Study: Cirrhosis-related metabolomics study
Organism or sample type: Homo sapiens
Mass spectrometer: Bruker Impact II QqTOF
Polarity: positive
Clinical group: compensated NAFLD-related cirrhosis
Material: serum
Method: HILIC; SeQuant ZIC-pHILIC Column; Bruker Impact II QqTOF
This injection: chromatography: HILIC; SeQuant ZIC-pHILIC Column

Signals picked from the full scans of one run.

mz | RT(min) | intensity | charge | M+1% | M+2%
159.002 | 20.37 | 4.9e2 | - | - | -
315.239 | 20.37 | 6.7e2 | - | - | -
311.206 | 20.38 | 6.8e2 | - | - | -
175.125 | 20.40 | 5.4e2 | - | - | -
305.975 | 20.42 | 4.3e2 | - | - | -
217.042 | 20.43 | 5.2e2 | - | - | -
163.023 | 20.43 | 5.0e2 | - | - | -
132.107 | 20.44 | 4.4e2 | - | - | -
125.076 | 20.50 | 5.4e2 | - | - | -
217.042 | 20.51 | 4.3e2 | - | - | -
305.975 | 20.52 | 4.7e2 | - | - | -
159.003 | 20.52 | 5.0e2 | - | - | -
116.990 | 20.52 | 4.5e2 | - | - | -
173.991 | 20.53 | 6.6e2 | - | - | -
175.033 | 20.55 | 7.3e2 | - | - | -
329.218 | 20.59 | 4.8e2 | - | - | -
132.107 | 20.64 | 5.6e2 | - | - | -
173.990 | 20.69 | 6.9e2 | - | - | -
140.074 | 20.72 | 7.5e2 | - | - | -
147.118 | 20.72 | 5.3e2 | - | - | -
329.218 | 20.73 | 6.2e2 | - | - | -
217.044 | 20.77 | 6.1e2 | - | - | -
246.213 | 20.77 | 8.0e2 | - | - | -
159.002 | 20.77 | 7.4e2 | - | - | -
132.107 | 20.82 | 6.3e2 | - | - | -
86.100 | 20.83 | 4.9e2 | - | - | -
329.218 | 20.85 | 4.9e2 | - | - | -
173.991 | 20.88 | 6.0e2 | - | - | -
73.068 | 20.88 | 5.0e2 | - | - | -
311.207 | 20.89 | 7.7e2 | - | - | -
217.044 | 20.90 | 4.5e2 | - | - | -
128.075 | 20.91 | 6.3e2 | - | - | -
132.107 | 20.93 | 4.1e2 | - | - | -
125.075 | 20.94 | 5.4e2 | - | - | -
217.044 | 20.95 | 5.8e2 | - | - | -
305.974 | 20.96 | 5.3e2 | - | - | -
246.214 | 20.99 | 7.5e2 | - | - | -
329.219 | 21.00 | 4.4e2 | - | - | -
140.073 | 21.03 | 7.6e2 | - | - | -
246.213 | 21.04 | 7.1e2 | - | - | -
173.991 | 21.04 | 6.1e2 | - | - | -
125.076 | 21.07 | 4.8e2 | - | - | -
315.238 | 21.08 | 7.9e2 | - | - | -
163.023 | 21.10 | 7.4e2 | - | - | -
329.218 | 21.12 | 5.3e2 | - | - | -
175.124 | 21.12 | 4.6e2 | - | - | -
219.061 | 21.16 | 3.5e2 | - | - | -
73.068 | 21.18 | 6.0e2 | - | - | -
132.107 | 21.20 | 5.2e2 | - | - | -
116.990 | 21.22 | 6.5e2 | - | - | -
246.213 | 21.23 | 6.2e2 | - | - | -
128.076 | 21.24 | 4.4e2 | - | - | -
311.207 | 21.25 | 1.1e3 | - | - | -
175.034 | 21.26 | 7.3e2 | - | - | -
329.218 | 21.30 | 7.7e2 | - | - | -
116.990 | 21.33 | 4.8e2 | - | - | -
315.239 | 21.36 | 8.2e2 | - | - | -
175.034 | 21.36 | 7.9e2 | - | - | -
163.023 | 21.36 | 6.5e2 | - | - | -
72.084 | 21.36 | 5.6e2 | - | - | -
126.059 | 21.37 | 4.7e2 | - | - | -
159.002 | 21.38 | 5.4e2 | - | - | -
132.107 | 21.39 | 5.9e2 | - | - | -
98.979 | 21.45 | 2.0e3 | - | - | -
177.013 | 21.46 | 4.8e2 | - | - | -
329.218 | 21.47 | 6.3e2 | - | - | -
246.213 | 21.47 | 6.0e2 | - | - | -
159.002 | 21.50 | 5.8e2 | - | - | -
173.991 | 21.52 | 7.5e2 | - | - | -
73.068 | 21.53 | 5.3e2 | - | - | -
125.076 | 21.56 | 5.1e2 | - | - | -
177.012 | 21.56 | 7.1e2 | - | - | -
132.108 | 21.60 | 6.7e2 | - | - | -
73.068 | 21.63 | 5.3e2 | - | - | -
159.002 | 21.67 | 7.1e2 | - | - | -
175.033 | 21.68 | 7.0e2 | - | - | -
125.076 | 21.68 | 4.6e2 | - | - | -
217.044 | 21.68 | 8.1e2 | - | - | -
315.239 | 21.68 | 7.1e2 | - | - | -
140.074 | 21.70 | 8.1e2 | - | - | -
173.991 | 21.71 | 7.1e2 | - | - | -
329.220 | 21.73 | 6.4e2 | - | - | -
132.107 | 21.76 | 4.5e2 | - | - | -
173.991 | 21.77 | 7.1e2 | - | - | -
116.991 | 21.79 | 4.4e2 | - | - | -
311.209 | 21.80 | 7.7e2 | - | - | -
305.973 | 21.80 | 7.2e2 | - | - | -
217.044 | 21.81 | 7.1e2 | - | - | -
315.239 | 21.81 | 7.8e2 | - | - | -
159.001 | 21.86 | 7.2e2 | - | - | -
140.074 | 21.87 | 5.3e2 | - | - | -
125.076 | 21.91 | 7.0e2 | - | - | -
173.992 | 21.91 | 5.0e2 | - | - | -
219.058 | 21.92 | 4.9e2 | - | - | -
311.208 | 21.93 | 1.0e3 | - | - | -
143.059 | 21.93 | 4.7e2 | - | - | -
246.212 | 21.95 | 4.4e2 | - | - | -
140.073 | 21.96 | 4.5e2 | - | - | -
315.238 | 22.00 | 8.3e2 | - | - | -
116.990 | 22.00 | 5.4e2 | - | - | -
